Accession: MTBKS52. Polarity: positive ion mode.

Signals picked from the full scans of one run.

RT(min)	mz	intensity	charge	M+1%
10.75	101.072	8.1e0	-	-
10.75	114.973	6.1e0	-	-
10.76	115.966	2.3e1	-	-
10.76	111.981	1.8e1	-	-
10.77	158.002	2.3e1	-	-
10.77	130.008	1.5e1	-	-
10.77	258.892	6.9e0	-	-
10.78	110.519	8.1e0	-	-
10.80	139.989	2.8e1	-	-
10.80	101.077	9.1e0	-	-
10.80	142.986	7.1e0	-	-
10.81	102.014	8.6e0	-	-
10.82	477.277	4.3e1	-	-
10.82	140.995	1.4e1	-	-
10.82	113.015	1.1e1	-	-
10.82	102.092	7.1e0	-	-
10.82	144.983	7.7e0	-	-
10.82	478.294	6.1e0	-	-
10.83	154.991	2.1e1	-	-
10.84	184.982	2.2e1	-	-
10.84	117.959	1.0e1	-	-
10.85	278.225	2.0e1	-	-
10.86	112.957	9.1e0	-	-
10.87	452.247	1.7e1	-	-
10.87	182.981	1.5e1	-	-
10.88	143.959	2.7e1	-	-
10.88	101.068	8.1e0	-	-
10.90	128.952	3.1e1	-	-
10.91	186.962	3.4e1	-	-
10.91	111.519	2.7e1	-	-
10.91	111.986	1.2e1	-	-
10.93	100.012	1.2e1	-	-
10.94	110.018	3.3e1	-	-
10.94	169.983	1.0e1	-	-
10.95	558.170	1.3e1	-	-
10.96	186.958	3.9e1	-	-
10.96	505.244	3.1e1	-	-
10.98	334.244	4.4e1	-	-
10.98	143.957	2.1e1	-	-
10.98	126.970	8.1e0	-	-
10.98	114.973	7.1e0	-	-
10.99	184.980	2.3e1	-	-
10.99	115.969	2.2e1	-	-
10.99	506.275	1.2e1	-	-
11.00	113.964	5.2e1	-	-
11.00	139.987	3.7e1	-	-
11.00	163.994	6.1e0	-	-
11.01	113.015	1.3e1	-	-
11.02	112.520	1.6e1	-	-
11.04	153.978	1.3e1	-	-
11.04	143.963	2.3e1	-	-
11.04	169.975	1.2e1	-	-
11.05	559.148	1.2e1	-	-
11.05	452.228	1.0e1	-	-
11.06	130.969	2.8e1	-	-
11.06	154.970	9.1e0	-	-
11.06	259.198	8.5e0	-	-
11.09	469.232	1.7e1	-	-
11.10	165.984	1.3e1	-	-
11.10	102.091	8.8e0	-	-
11.11	579.285	4.3e1	-	-
11.11	111.517	2.6e1	-	-
11.11	112.517	1.4e1	-	-
11.11	100.011	9.8e0	-	-
11.14	335.255	1.6e1	-	-
11.15	158.003	2.2e1	-	-
11.15	241.889	1.6e1	-	-
11.15	579.271	4.4e1	-	-
11.15	353.269	3.0e1	-	-
11.15	154.987	2.2e1	-	-
11.15	577.275	1.5e1	-	-
11.15	102.098	6.1e0	-	-
11.16	143.959	1.9e1	-	-
11.16	101.072	1.2e1	-	-
11.17	159.970	1.3e1	-	-
11.18	113.012	1.7e1	-	-
11.18	261.215	1.6e1	-	-
11.18	169.979	1.1e1	-	-
11.20	145.956	7.7e0	-	-
11.20	580.279	1.8e1	-	-
11.20	101.506	1.0e1	-	-
11.20	112.956	8.1e0	-	-
11.21	113.963	5.5e1	-	-
11.21	353.264	4.5e1	-	-
11.21	184.983	2.2e1	-	-
11.21	130.004	1.5e1	-	-
11.21	100.006	1.3e1	-	-
11.22	497.305	1.7e1	-	-
11.22	101.075	8.9e0	-	-
11.23	112.521	1.5e1	-	-
11.23	102.014	9.1e0	-	-
11.24	141.962	5.0e1	-	-
11.24	300.979	1.3e1	-	-
11.24	538.301	1.1e1	-	-
11.26	523.272	1.8e1	-	-
11.26	141.001	1.1e1	-	-
11.26	581.282	8.4e0	-	-
11.26	139.988	4.0e1	-	-
11.26	158.005	2.1e1	-	-
11.26	113.017	1.6e1	-	-
11.26	169.977	9.1e0	-	-
11.26	112.953	9.1e0	-	-
11.27	633.185	1.6e1	-	-
11.27	635.203	1.6e1	-	-
11.28	527.232	4.1e1	-	-
11.28	141.955	3.6e1	-	-
11.29	302.969	9.1e0	-	-
11.30	128.953	2.4e1	-	-
11.30	259.200	1.7e1	-	-
11.31	488.236	3.3e1	-	-
11.31	1014.535	1.1e1	-	-
11.31	470.226	1.9e1	-	-
11.31	1352.695	8.1e0	-	-
11.32	158.001	2.8e1	-	-
11.32	111.983	1.1e1	-	-
11.33	471.124	1.4e1	-	-
11.33	145.942	8.0e0	-	-
11.34	101.070	1.2e1	-	-
11.35	112.518	1.8e1	-	-
11.35	469.122	8.1e0	-	-
11.36	111.520	2.7e1	-	-
11.36	542.327	2.0e1	-	-
11.36	101.010	7.1e0	-	-
11.37	532.364	1.7e1	-	-
11.37	601.266	1.6e1	-	-
11.37	182.979	1.4e1	-	-
11.37	288.137	7.1e0	-	-
11.38	128.950	2.8e1	-	-
11.38	412.210	2.1e1	-	-
11.40	110.016	3.3e1	-	-
11.40	288.628	2.0e1	-	-
11.41	139.985	2.8e1	-	-
11.41	507.253	1.5e1	-	-
11.41	100.010	1.2e1	-	-
11.42	581.269	1.5e1	-	-
11.42	546.367	1.9e1	-	-
11.42	637.182	1.9e1	-	-
11.43	561.259	2.7e1	-	-
11.44	479.298	5.3e1	-	-
11.44	537.291	5.3e1	-	-
11.44	111.518	1.9e1	-	-
11.44	145.956	7.4e0	-	-
11.45	568.228	2.0e1	-	-
11.45	243.207	1.0e1	-	-
11.46	354.271	4.3e1	-	-
11.46	635.199	4.0e1	-	-
11.46	634.202	1.7e1	-	-
11.46	482.325	1.2e1	-	-
11.46	111.983	9.5e0	-	-
11.46	547.362	8.1e0	-	-
11.47	497.308	4.3e1	-	-
11.47	184.990	2.5e1	-	-
11.47	470.256	1.0e1	-	-
11.47	527.247	1.7e1	-	-
11.48	117.961	1.2e1	-	-
11.48	101.011	8.1e0	-	-
11.49	488.254	2.3e1	-	-
11.51	143.958	2.5e1	-	-
11.51	505.247	1.8e1	-	-
11.52	338.267	1.4e1	-	-
11.52	101.506	8.1e0	-	-
11.53	113.966	4.3e1	-	-
11.53	143.962	2.6e1	-	-
11.53	467.113	1.1e1	-	-
11.53	165.983	1.1e1	-	-
11.54	488.241	3.6e1	-	-
11.55	111.520	2.9e1	-	-
11.55	561.179	2.5e1	-	-
11.55	259.202	2.0e1	-	-
11.55	130.969	1.9e1	-	-
11.55	241.884	1.6e1	-	-
11.56	100.508	3.5e1	-	-
11.56	128.951	2.7e1	-	-
11.56	559.175	1.2e1	-	-
11.56	182.955	1.1e1	-	-
11.57	336.260	2.7e1	-	-
11.57	460.275	1.2e1	-	-
11.57	130.005	1.2e1	-	-
11.58	287.119	6.1e0	-	-
11.58	505.259	2.9e1	-	-
11.58	558.166	2.0e1	-	-
11.58	354.275	2.0e1	-	-
11.58	542.318	1.2e1	-	-
11.58	392.179	1.0e1	-	-
11.59	182.977	1.7e1	-	-
11.59	619.270	1.3e1	-	-
11.59	142.992	9.1e0	-	-
11.60	522.515	7.1e0	-	-
11.61	337.274	3.6e1	-	-
11.61	259.204	2.9e1	-	-
11.61	523.340	2.1e1	-	-
11.62	560.371	2.2e1	-	-
11.62	561.173	1.8e1	-	-
11.63	302.975	9.1e0	-	-
11.63	112.964	8.1e0	-	-
11.64	489.249	2.7e1	-	-
11.64	334.243	2.5e1	-	-
11.64	130.966	1.7e1	-	-
11.64	241.192	1.1e1	-	-
11.64	223.989	8.1e0	-	-
11.65	111.978	1.4e1	-	-
11.65	101.004	7.1e0	-	-
11.68	579.272	5.1e1	-	-
11.68	532.337	3.5e1	-	-
11.68	186.963	3.5e1	-	-
11.68	597.296	1.4e1	-	-
11.69	261.223	5.1e1	-	-
11.69	279.231	4.4e1	-	-
11.69	139.990	3.9e1	-	-
11.69	489.257	3.0e1	-	-
11.69	568.221	2.4e1	-	-
11.69	560.378	2.3e1	-	-
11.69	569.233	2.0e1	-	-
11.69	546.363	2.5e1	-	-
11.69	113.013	1.4e1	-	-
11.69	635.194	1.3e1	-	-
11.70	137.965	8.1e0	-	-
11.71	110.014	2.2e1	-	-
11.72	243.884	1.2e1	-	-
11.73	184.992	2.8e1	-	-
11.74	579.285	4.9e1	-	-
11.75	496.339	1.8e1	-	-
11.75	112.514	1.6e1	-	-
11.75	142.990	9.1e0	-	-
11.76	113.963	4.1e1	-	-
11.76	182.971	2.8e1	-	-
11.77	130.968	1.4e1	-	-
11.77	1103.286	9.1e0	-	-
11.79	279.228	5.0e1	-	-
11.79	141.961	4.8e1	-	-
11.79	158.005	2.4e1	-	-
11.80	597.301	2.8e1	-	-
11.80	489.260	1.6e1	-	-
11.81	598.295	1.4e1	-	-
11.81	100.009	1.1e1	-	-
11.82	165.989	1.5e1	-	-
11.82	523.295	1.1e1	-	-
11.83	337.271	5.5e1	-	-
11.83	102.125	6.1e0	-	-
11.85	117.959	1.3e1	-	-
11.86	112.515	2.0e1	-	-
11.87	128.953	2.7e1	-	-
11.87	223.991	1.1e1	-	-
11.87	112.963	8.1e0	-	-
11.88	139.987	4.4e1	-	-
11.88	454.292	1.3e1	-	-
11.88	423.329	1.2e1	-	-
11.88	1103.315	1.0e1	-	-
11.88	512.389	6.9e0	-	-
11.89	184.984	3.2e1	-	-
11.89	660.490	7.1e0	-	-
11.90	522.276	5.4e1	-	-
11.90	145.953	1.7e1	-	-
11.91	113.016	2.1e1	-	-
11.91	158.001	2.6e1	-	-
11.91	130.966	2.0e1	-	-
11.91	485.388	9.1e0	-	-
11.94	424.352	2.4e1	-	-
11.94	241.885	1.7e1	-	-
11.95	243.884	1.5e1	-	-
11.96	110.018	3.5e1	-	-
11.96	182.973	2.9e1	-	-
11.97	111.520	3.8e1	-	-
11.97	401.286	3.7e1	-	-
11.97	143.958	2.8e1	-	-
11.97	379.300	2.4e1	-	-
11.97	156.989	1.5e1	-	-
11.97	140.958	1.1e1	-	-
11.97	110.522	8.1e0	-	-
11.97	139.991	4.0e1	-	-
11.98	468.389	1.5e1	-	-
11.98	137.960	9.1e0	-	-
11.98	114.010	8.1e0	-	-
11.99	112.960	1.1e1	-	-
11.99	101.077	1.0e1	-	-
12.00	454.295	3.7e1	-	-
12.00	291.251	1.9e1	-	-
12.01	423.323	2.0e1	-	-
12.01	165.986	1.7e1	-	-
12.01	455.199	7.1e0	-	-
12.02	484.388	2.5e1	-	-
12.02	357.264	3.9e1	-	-
12.02	489.261	3.2e1	-	-
12.02	396.337	2.0e1	-	-
12.02	140.955	1.1e1	-	-
12.02	117.958	8.4e0	-	-
12.03	158.004	2.0e1	-	-
12.04	158.961	4.2e1	-	-
12.04	241.889	2.5e1	-	-
12.05	497.329	4.2e1	-	-
12.05	141.000	1.9e1	-	-
12.05	485.369	1.3e1	-	-
12.05	101.506	1.1e1	-	-
12.06	322.300	1.0e1	-	-
12.06	555.390	9.1e0	-	-
12.06	125.966	8.0e0	-	-
12.07	572.431	3.0e1	-	-
12.07	145.949	1.8e1	-	-
12.07	111.981	9.9e0	-	-
12.08	186.965	2.7e1	-	-
12.08	528.403	5.5e1	-	-
12.08	142.984	1.2e1	-	-
12.09	141.958	4.3e1	-	-
12.10	497.341	3.7e1	-	-
12.10	130.969	1.9e1	-	-
12.10	459.317	1.0e1	-	-
12.12	533.370	1.6e1	-	-
12.12	327.241	7.1e0	-	-
12.13	522.350	5.4e1	-	-
12.13	313.238	3.1e1	-	-
12.13	411.349	1.1e1	-	-
12.13	438.364	9.1e0	-	-
12.13	149.961	7.1e0	-	-
12.13	291.249	3.2e1	-	-
12.13	243.886	1.2e1	-	-
12.14	445.307	5.1e1	-	-
12.14	489.331	2.6e1	-	-
12.14	241.885	1.7e1	-	-
12.14	130.008	1.3e1	-	-
12.15	396.331	5.1e1	-	-
12.15	141.984	2.2e1	-	-
12.16	130.008	1.3e1	-	-
12.17	110.019	2.1e1	-	-
12.17	112.520	1.9e1	-	-
12.17	140.952	9.1e0	-	-
12.18	366.318	4.9e1	-	-
12.18	223.987	1.3e1	-	-
12.18	145.952	1.1e1	-	-
12.19	393.325	1.3e1	-	-
12.19	130.964	1.6e1	-	-
12.20	276.638	7.1e0	-	-
12.21	113.018	2.1e1	-	-
12.21	394.337	1.9e1	-	-
12.21	165.987	1.6e1	-	-
12.22	139.987	5.0e1	-	-
12.22	101.512	1.2e1	-	-
12.23	130.004	8.8e0	-	-
12.23	436.282	8.1e0	-	-
12.24	184.988	3.2e1	-	-
12.24	141.961	4.0e1	-	-
12.24	498.353	3.6e1	-	-
12.24	113.013	2.8e1	-	-
12.24	579.288	2.4e1	-	-
12.24	349.296	1.9e1	-	-
12.25	158.963	5.1e1	-	-
12.25	277.184	3.4e1	-	-
12.26	142.987	1.9e1	-	-
12.26	116.964	6.1e0	-	-
12.27	114.015	8.1e0	-	-
12.28	100.011	1.4e1	-	-
12.29	101.069	1.7e1	-	-
12.30	158.002	2.3e1	-	-
12.31	143.961	3.0e1	-	-
12.31	128.951	1.4e1	-	-
12.31	137.970	1.4e1	-	-
12.33	130.968	1.7e1	-	-
12.33	142.996	1.5e1	-	-
12.34	370.302	1.4e1	-	-
12.34	243.890	1.4e1	-	-
12.34	580.285	7.1e0	-	-
12.34	169.974	6.3e0	-	-
12.35	130.964	1.0e1	-	-
12.35	393.320	1.0e1	-	-
12.35	102.128	6.1e0	-	-
12.37	284.908	9.1e0	-	-
12.38	182.966	2.6e1	-	-
12.38	128.947	1.5e1	-	-
12.38	125.965	8.1e0	-	-
12.39	144.979	1.2e1	-	-
12.40	101.008	7.0e0	-	-
12.41	165.988	1.5e1	-	-
12.41	243.880	1.4e1	-	-
12.41	101.074	1.5e1	-	-
12.42	241.884	1.9e1	-	-
12.42	112.962	1.0e1	-	-
12.44	357.290	1.1e1	-	-
12.44	600.464	9.1e0	-	-
12.45	158.964	4.0e1	-	-
12.45	112.517	2.4e1	-	-
12.45	128.954	1.7e1	-	-
12.46	142.989	1.5e1	-	-
12.48	115.966	3.3e1	-	-
12.48	140.995	2.5e1	-	-
12.48	114.014	8.1e0	-	-
12.49	512.418	1.7e1	-	-
12.49	145.960	1.3e1	-	-
12.50	243.885	2.1e1	-	-
12.50	366.376	1.1e1	-	-
12.50	159.964	7.0e0	-	-
12.52	184.989	3.1e1	-	-
12.52	223.988	1.9e1	-	-
12.52	138.969	9.1e0	-	-
12.54	424.360	1.1e1	-	-
12.54	126.966	9.1e0	-	-
12.55	101.011	1.1e1	-	-
12.56	101.070	1.8e1	-	-
12.56	165.988	1.7e1	-	-
12.56	158.006	1.6e1	-	-
12.57	140.996	3.0e1	-	-
12.57	158.002	1.8e1	-	-
